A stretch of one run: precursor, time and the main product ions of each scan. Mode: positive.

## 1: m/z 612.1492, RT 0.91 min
M/Z,Abundance %
136.0216,4
152.0343,11
164.0166,100
180.0292,22
190.0322,5
198.0398,10
236.0377,75
253.0641,21

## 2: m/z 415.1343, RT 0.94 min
M/Z,Abundance %
110.0601,4
138.0550,35
164.0166,100
166.0500,40
178.0497,4
236.0378,3
337.1029,9
365.0977,3
379.0959,9
397.1065,10

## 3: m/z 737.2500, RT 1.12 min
M/Z,Abundance %
130.0499,15
177.0329,56
196.0427,100
198.0220,20
210.0219,27
251.0482,21
299.0687,54
354.0768,14
404.1124,23
533.1547,38

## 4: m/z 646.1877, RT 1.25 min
M/Z,Abundance %
161.0206,4
190.0471,4
246.0351,4
303.0584,6
317.0744,6
334.0898,100
334.1274,7
335.0916,48
352.0609,5
352.1010,91

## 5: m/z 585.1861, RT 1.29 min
M/Z,Abundance %
125.0170,13
127.0324,19
145.0434,4
166.0500,6
302.0593,6
320.0699,27
338.0804,8
379.1440,20
482.1223,16
541.1962,100

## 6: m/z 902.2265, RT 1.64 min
M/Z,Abundance %
177.0329,52
179.0486,29
196.0429,100
198.0226,18
210.0223,28
251.0483,22
299.0692,51
404.1132,43
458.1230,28
533.1552,91

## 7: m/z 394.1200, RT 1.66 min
M/Z,Abundance %
136.0393,11
151.0757,7
196.0606,14
197.0557,36
275.0663,9
279.0607,7
295.0920,96
307.0919,100
349.1042,5
377.0981,42

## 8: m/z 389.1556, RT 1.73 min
M/Z,Abundance %
110.0597,4
127.0390,3
136.0396,3
138.0550,12
139.0585,8
164.0343,100
166.0500,23
167.0536,23
182.0449,26
195.0476,2

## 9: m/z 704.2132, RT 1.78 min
M/Z,Abundance %
85.0285,3
136.0397,3
164.0343,100
182.0449,55
209.0923,3
255.0967,4
281.1133,5
315.1191,8
343.1138,6
361.1240,18

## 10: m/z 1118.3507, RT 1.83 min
M/Z,Abundance %
85.0285,5
145.0495,4
153.0543,4
166.0500,14
181.0370,9
194.0449,20
196.0605,56
212.0554,13
224.0555,100
242.0659,60

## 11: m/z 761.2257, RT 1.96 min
M/Z,Abundance %
110.0601,1
166.0500,20
178.0499,7
180.0656,10
193.0371,3
194.0448,24
208.0606,100
212.0554,10
226.0713,18

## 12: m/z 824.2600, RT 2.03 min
M/Z,Abundance %
137.0471,3
153.0544,4
168.0653,1
181.0369,10
196.0605,59
224.0555,100
225.0634,2
242.0659,51
447.3462,2
493.2809,2

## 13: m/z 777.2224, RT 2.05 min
M/Z,Abundance %
123.0439,5
137.0473,4
153.0552,5
166.0500,86
181.0378,11
194.0449,94
196.0605,56
212.0553,33
224.0556,100
242.0660,22

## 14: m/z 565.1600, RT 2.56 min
M/Z,Abundance %
295.0593,43
325.0713,50
349.0704,43
353.0659,47
379.0817,76
383.0761,58
439.1032,60
493.1122,59
511.1237,82
529.1342,100

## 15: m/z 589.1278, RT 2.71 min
M/Z,Abundance %
160.0369,21
161.0208,12
169.0473,13
213.0370,100
231.0476,42
259.0421,35
378.0797,88
396.0902,37
424.0851,59
589.1273,28

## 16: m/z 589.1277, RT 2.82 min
M/Z,Abundance %
160.0370,24
161.0210,22
213.0371,83
231.0474,39
259.0426,34
297.1662,46
378.0797,100
396.0910,39
424.0854,67
589.1271,31

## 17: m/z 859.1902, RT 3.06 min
M/Z,Abundance %
160.0372,5
161.0210,100
207.0665,6
208.0691,5
216.0271,4
276.0469,37
303.0578,4
437.8259,5
441.0909,98
571.7504,4

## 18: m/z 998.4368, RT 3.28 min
M/Z,Abundance %
231.0438,12
275.2002,13
356.1892,19
458.2077,29
509.2676,13
527.2786,100
599.2979,10
656.3240,11
674.3314,35
836.3856,9

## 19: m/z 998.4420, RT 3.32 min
M/Z,Abundance %
168.0841,7
231.0433,9
264.1415,8
270.1033,7
275.2005,12
356.1892,29
458.2086,28
527.2785,100
599.2979,13
674.3320,32

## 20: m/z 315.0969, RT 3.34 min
M/Z,Abundance %
217.0611,100
315.0970,23

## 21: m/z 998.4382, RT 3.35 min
M/Z,Abundance %
231.0439,10
264.1418,7
270.1038,10
275.2001,10
356.1893,27
458.2078,24
527.2784,100
599.3020,9
674.3322,32
836.3867,8

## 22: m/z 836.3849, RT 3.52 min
M/Z,Abundance %
259.2546,6
264.1413,9
275.2018,11
356.1890,28
424.2531,5
458.2090,17
527.2774,100
599.3024,8
674.3362,8
694.0536,6

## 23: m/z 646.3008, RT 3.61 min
M/Z,Abundance %
76.0218,17
81.0702,19
162.0222,18
179.0489,32
289.1799,18
321.1518,13
346.1838,8
364.1959,31
467.2190,37
499.2482,100

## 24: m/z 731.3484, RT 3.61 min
M/Z,Abundance %
216.0559,2
254.2125,5
285.1264,4
298.2007,12
300.2168,9
365.1050,2
471.2216,4
569.2931,14
633.2780,2
731.3470,100

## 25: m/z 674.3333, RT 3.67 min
M/Z,Abundance %
168.0843,11
231.0441,11
264.1411,11
270.1039,9
275.1999,13
356.1898,30
424.2530,10
458.2068,25
509.2675,10
527.2786,100

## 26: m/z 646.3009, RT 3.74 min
M/Z,Abundance %
162.0220,11
179.0489,26
231.0436,11
233.0591,12
321.2056,8
371.1641,13
378.2101,11
481.2379,24
499.2473,100
571.2664,11

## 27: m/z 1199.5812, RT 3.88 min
M/Z,Abundance %
168.0842,4
270.1039,6
275.1997,4
282.1519,17
350.2157,9
368.2263,9
384.1717,19
453.2422,100
525.2657,4
600.2957,37

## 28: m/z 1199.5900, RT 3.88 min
M/Z,Abundance %
168.0841,4
231.0429,4
270.1043,5
275.2003,4
282.1522,17
350.2152,7
368.2259,7
384.1716,19
453.2422,100
600.2955,38

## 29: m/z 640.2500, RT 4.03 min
M/Z,Abundance %
201.0183,6
255.0290,11
294.0398,15
312.0499,58
330.0611,11
333.1732,10
351.1844,36
385.1728,23
511.2167,15
640.2562,100

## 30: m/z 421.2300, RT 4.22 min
M/Z,Abundance %
163.0621,3
164.0715,3
178.0865,100
181.0376,3
196.0609,6
224.0551,23
302.1756,3
363.2045,4
376.2128,97
421.2332,19

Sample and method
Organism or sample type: Zea mays, Bacillus subtilis
MS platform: Q-Exactive
Preparation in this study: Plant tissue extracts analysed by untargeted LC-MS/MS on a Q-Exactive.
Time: time point T4
Material: sprout
Project: Corn Time Laps II
